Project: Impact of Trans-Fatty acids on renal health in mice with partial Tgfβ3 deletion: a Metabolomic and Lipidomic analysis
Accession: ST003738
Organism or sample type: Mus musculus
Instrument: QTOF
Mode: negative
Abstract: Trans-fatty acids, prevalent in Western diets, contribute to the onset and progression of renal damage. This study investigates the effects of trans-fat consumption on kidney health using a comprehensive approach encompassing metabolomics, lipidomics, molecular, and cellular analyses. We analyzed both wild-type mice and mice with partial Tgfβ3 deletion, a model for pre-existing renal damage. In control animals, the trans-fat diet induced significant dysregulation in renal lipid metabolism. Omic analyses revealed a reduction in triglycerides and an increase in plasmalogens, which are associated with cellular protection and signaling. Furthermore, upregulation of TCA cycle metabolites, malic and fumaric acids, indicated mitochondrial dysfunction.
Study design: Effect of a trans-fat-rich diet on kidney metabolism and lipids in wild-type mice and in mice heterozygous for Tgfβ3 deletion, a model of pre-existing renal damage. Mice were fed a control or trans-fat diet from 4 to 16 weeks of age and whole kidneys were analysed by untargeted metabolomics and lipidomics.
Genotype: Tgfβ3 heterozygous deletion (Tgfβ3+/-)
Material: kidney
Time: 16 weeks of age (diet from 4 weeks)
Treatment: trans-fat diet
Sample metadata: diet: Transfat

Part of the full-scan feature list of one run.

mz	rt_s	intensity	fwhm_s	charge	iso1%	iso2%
180.921	55	1.2e3	17	-	-	-
263.096	55	1.1e3	4	-	-	-
209.154	56	1.5e3	5	-	-	-
230.944	56	1.1e3	7	-	-	-
239.116	56	1.0e3	7	-	-	-
136.910	57	3.1e3	62	-	-	-
394.297	57	2.3e3	8	1	29	-
126.936	57	2.2e3	32	-	-	-
262.052	57	1.6e3	4	-	-	-
122.907	57	1.0e3	20	-	-	-
135.902	58	3.8e3	43	-	-	-
346.056	58	2.3e3	30	1	19	-
275.891	58	1.3e3	24	-	-	-
1047.937	58	1.2e3	288	-	-	-
323.029	58	1.1e3	34	-	-	-
244.871	58	1.1e3	20	-	-	-
348.096	59	1.4e3	16	-	-	-
456.158	59	1.4e3	14	-	-	-
255.105	59	1.3e3	10	-	-	-
292.984	59	9.5e2	38	-	-	-
165.913	60	2.1e3	32	-	-	-
163.897	60	2.0e3	30	-	-	-
164.928	60	1.6e3	70	-	-	-
214.862	61	1.1e3	18	-	-	-
172.960	61	1.0e3	30	-	-	-
1031.983	61	9.8e2	28	-	-	-
558.120	62	2.7e3	6	1	44	-
166.920	62	2.6e3	34	-	-	-
261.873	62	2.3e3	26	-	-	-
459.203	62	1.9e3	6	-	-	-
181.064	63	3.4e3	15	-	-	-
221.155	63	2.8e3	5	-	-	-
236.106	63	2.7e3	5	-	-	-
220.147	63	1.6e3	5	-	-	-
196.894	63	1.4e3	58	-	-	-
195.139	63	1.1e3	6	-	-	-
274.907	63	1.1e3	14	-	-	-
229.848	63	1.0e3	26	-	-	-
290.091	64	2.0e3	14	-	-	-
230.947	65	9.6e2	8	-	-	-
230.854	66	1.6e3	25	-	-	-
147.902	66	1.1e3	26	-	-	-
252.161	66	1.1e3	6	-	-	-
152.903	68	3.5e3	85	-	-	-
247.857	68	1.5e3	23	-	-	-
393.114	69	1.2e3	15	-	-	-
61.989	70	2.0e3	44	-	-	-
255.909	70	1.3e3	30	-	-	-
544.967	71	1.0e3	57	-	-	-
311.222	71	1.0e3	14	-	-	-
161.895	72	9.8e2	551	-	-	-
283.138	73	2.5e3	9	1	31	-
254.177	74	1.3e3	7	-	-	-
180.914	74	9.8e2	8	-	-	-
213.056	76	2.1e3	6	-	-	-
422.328	76	1.7e3	5	-	-	-
164.896	76	1.0e3	77	-	-	-
236.953	78	2.2e3	498	-	-	-
983.992	79	1.9e3	505	-	-	-
158.943	79	1.2e3	49	-	-	-
315.254	80	2.9e3	7	-	-	-
233.155	80	9.8e2	6	-	-	-
269.213	83	1.5e3	13	-	-	-
315.928	84	9.5e2	55	-	-	-
1186.149	85	1.5e3	6	1	43	-
155.989	86	1.6e3	173	-	-	-
333.136	86	1.5e3	6	-	-	-
206.989	95	2.6e3	28	-	-	-
323.169	95	1.8e3	18	1	26	-
917.520	96	1.6e3	6	1	52	-
333.144	96	1.3e3	13	-	-	-
531.971	96	9.4e2	58	-	-	-
321.183	97	1.9e3	6	-	-	-
271.228	97	1.1e3	14	-	-	-
485.140	98	1.8e3	17	1	50	-
295.228	99	2.9e3	7	-	-	-
279.164	99	2.3e3	9	-	-	-
221.156	101	1.5e3	4	-	-	-
250.145	101	1.3e3	6	-	-	-
650.065	101	9.9e2	14	-	-	-
665.068	102	2.0e3	15	-	-	-
277.184	102	1.6e3	7	-	-	-
255.233	102	1.4e3	9	-	-	-
303.031	104	1.2e3	167	-	-	-
248.081	105	2.0e3	37	-	-	-
803.071	105	1.2e3	22	-	-	-
319.228	105	1.0e3	17	-	-	-
281.969	105	1.0e3	33	-	-	-
261.871	105	9.7e2	6	-	-	-
183.012	107	3.9e3	8	-	-	-
485.279	107	3.0e3	7	1	26	-
379.156	107	1.7e3	7	-	-	-
529.305	107	1.5e3	6	-	-	-
184.017	107	1.1e3	11	-	-	-
573.333	108	1.1e3	7	-	-	-
197.028	109	1.7e3	16	-	-	-
442.166	112	1.1e3	11	-	-	-
281.249	113	1.2e3	11	-	-	-
184.003	114	1.0e3	35	-	-	-
180.900	115	2.0e3	138	-	-	-
619.289	117	1.7e3	8	1	41	-
206.989	119	3.5e3	18	-	-	-
481.258	120	1.3e3	17	-	-	-
352.856	121	1.5e3	53	-	-	-
555.273	122	2.8e3	8	1	34	-
180.918	122	1.7e3	219	-	-	-
291.201	122	1.4e3	7	-	-	-
386.237	124	2.3e3	6	1	21	-
531.273	125	3.7e3	9	-	-	-
410.238	125	2.1e3	7	1	37	-
450.263	126	1.7e3	13	1	41	-
657.369	126	1.3e3	4	-	-	-
393.172	127	2.7e3	8	1	21	-
253.920	127	1.1e3	52	-	-	-
410.162	127	9.4e2	6	-	-	-
327.233	129	1.3e3	9	-	-	-
119.010	130	1.0e3	33	-	-	-
600.204	131	1.3e3	6	1	43	-
229.011	131	1.2e3	169	-	-	-
279.233	133	2.0e3	25	-	-	-
538.315	134	3.3e3	19	1	31	-
299.260	134	1.7e3	10	-	-	-
362.237	135	2.5e3	8	1	26	-
294.189	137	1.6e3	22	-	-	-
211.021	137	1.5e3	157	-	-	-
330.954	138	1.4e3	207	-	-	-
571.289	139	1.8e3	9	1	27	-
592.266	139	1.2e3	7	-	-	-
248.081	140	1.6e3	25	-	-	-
598.252	141	1.9e3	7	-	-	-
645.200	141	1.8e3	8	1	34	-
196.038	141	1.2e3	9	-	-	-
599.196	141	1.0e3	8	-	-	-
533.289	141	9.7e2	9	-	-	-
150.981	141	9.5e2	27	-	-	-
600.202	142	2.4e3	7	1	33	-
552.310	145	1.5e3	11	-	-	-
528.310	146	3.1e3	11	1	33	-
616.299	146	1.5e3	14	1	36	-
683.386	147	3.8e3	8	1	48	-
154.975	147	2.8e3	296	-	-	-
632.319	147	1.9e3	10	-	-	-
709.252	147	1.1e3	16	1	49	-
640.299	147	1.0e3	11	-	-	-
557.289	149	3.4e3	8	1	29	-
256.012	149	1.1e3	216	-	-	-
469.285	150	1.9e3	8	1	35	-
513.310	151	1.2e3	7	-	-	-
230.956	152	1.0e3	215	-	-	-
407.187	153	1.4e3	9	-	-	-
388.253	154	2.7e3	11	1	39	-
271.228	155	9.9e2	9	-	-	-
235.925	156	1.6e3	80	-	-	-
734.144	157	2.4e3	15	1	47	-
520.267	157	2.3e3	10	1	24	-
415.225	157	1.1e3	17	-	-	-
552.204	158	9.6e2	8	-	-	-
255.233	161	3.4e3	17	-	-	-
570.283	161	1.1e3	14	-	-	-
206.988	162	3.7e3	34	-	-	-
417.213	162	1.8e3	21	-	-	-
502.294	163	2.0e3	11	-	-	-
597.305	163	1.8e3	11	1	47	-
640.256	163	1.4e3	13	-	-	-
606.317	163	1.1e3	12	-	-	-
592.300	164	3.5e3	12	1	43	-
226.998	164	3.2e3	283	-	-	-
146.956	164	1.6e3	5	-	-	-
671.276	165	1.0e3	13	-	-	-
447.253	165	1.0e3	9	-	-	-
221.972	165	9.6e2	17	-	-	-
685.254	166	2.3e3	12	1	52	-
352.858	167	1.8e3	109	-	-	-
524.336	167	1.4e3	16	-	-	-
409.236	168	1.4e3	19	-	-	-
460.283	170	2.4e3	18	-	-	-
255.943	170	1.1e3	69	-	-	-
451.969	174	9.4e2	64	-	-	-
614.346	175	3.6e3	12	1	40	-
551.086	175	1.3e3	72	1	33	-
423.275	175	1.2e3	7	-	-	-
557.305	175	1.1e3	10	-	-	-
391.226	177	3.1e3	11	-	-	-
623.216	177	1.4e3	15	-	-	-
546.281	178	3.4e3	13	1	37	-
578.219	178	1.6e3	14	1	36	-
269.212	178	1.2e3	7	-	-	-
271.228	180	2.1e3	17	-	-	-
221.975	180	9.7e2	10	-	-	-
546.192	181	1.6e3	7	-	-	-
235.926	182	1.7e3	15	-	-	-
576.268	182	1.1e3	15	-	-	-
739.317	182	1.0e3	7	-	-	-
753.388	182	9.7e2	7	-	-	-
639.396	183	4.0e3	7	1	40	-
102.934	183	1.4e3	123	-	-	-
599.320	183	1.3e3	8	-	-	-
738.312	183	1.2e3	8	-	-	-
498.193	184	2.3e3	12	1	34	-
469.239	184	1.2e3	8	-	-	-
